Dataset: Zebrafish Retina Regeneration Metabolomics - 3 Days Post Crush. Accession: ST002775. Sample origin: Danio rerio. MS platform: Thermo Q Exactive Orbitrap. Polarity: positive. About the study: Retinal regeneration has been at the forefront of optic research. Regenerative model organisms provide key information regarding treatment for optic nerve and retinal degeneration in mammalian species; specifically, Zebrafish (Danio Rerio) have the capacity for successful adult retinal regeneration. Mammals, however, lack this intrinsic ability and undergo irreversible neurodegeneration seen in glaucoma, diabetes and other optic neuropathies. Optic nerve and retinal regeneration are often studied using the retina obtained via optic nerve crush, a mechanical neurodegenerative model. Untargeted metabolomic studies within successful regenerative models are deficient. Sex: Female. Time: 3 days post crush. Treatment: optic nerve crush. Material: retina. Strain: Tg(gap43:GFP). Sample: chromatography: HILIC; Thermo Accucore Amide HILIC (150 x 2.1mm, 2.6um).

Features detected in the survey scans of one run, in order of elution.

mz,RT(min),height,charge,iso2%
167.154,6.85,3.3e6,1,-
127.123,6.85,2.5e6,1,-
260.027,6.85,2.1e6,-,-
156.077,6.85,1.5e6,-,-
475.083,6.85,1.4e6,-,-
195.003,6.85,1.3e6,-,-
171.070,6.85,9.6e5,-,-
84.081,6.85,6.5e5,-,-
248.124,6.85,5.8e5,-,-
486.768,6.85,5.5e5,2,-
158.092,6.85,4.0e5,-,-
186.162,6.85,3.2e5,-,-
183.113,6.85,2.7e5,-,-
270.106,6.85,2.1e5,-,-
214.118,6.85,2.1e5,-,-
262.050,6.85,1.9e5,-,-
87.730,6.85,1.6e5,-,-
177.087,6.87,2.7e6,1,-
218.113,6.87,2.3e6,-,-
198.053,6.87,2.3e6,-,-
453.101,6.87,2.2e6,-,-
431.119,6.87,2.0e6,-,-
254.019,6.87,1.8e6,-,-
150.065,6.87,1.4e6,-,-
148.064,6.87,1.2e6,-,-
130.053,6.87,5.5e5,-,-
200.103,6.87,5.4e5,-,-
199.069,6.87,5.3e5,-,-
136.061,6.87,4.6e5,-,-
373.208,6.87,4.1e5,-,-
148.065,6.87,3.8e5,-,-
322.106,6.87,3.7e5,-,-
269.077,6.87,2.7e5,-,-
112.087,6.87,2.3e5,-,-
148.067,6.87,2.3e5,-,-
149.027,6.87,2.2e5,-,-
270.145,6.87,2.2e5,-,-
79.022,6.89,1.5e6,-,-
283.140,6.89,1.1e6,1,-
585.108,6.89,6.8e5,-,-
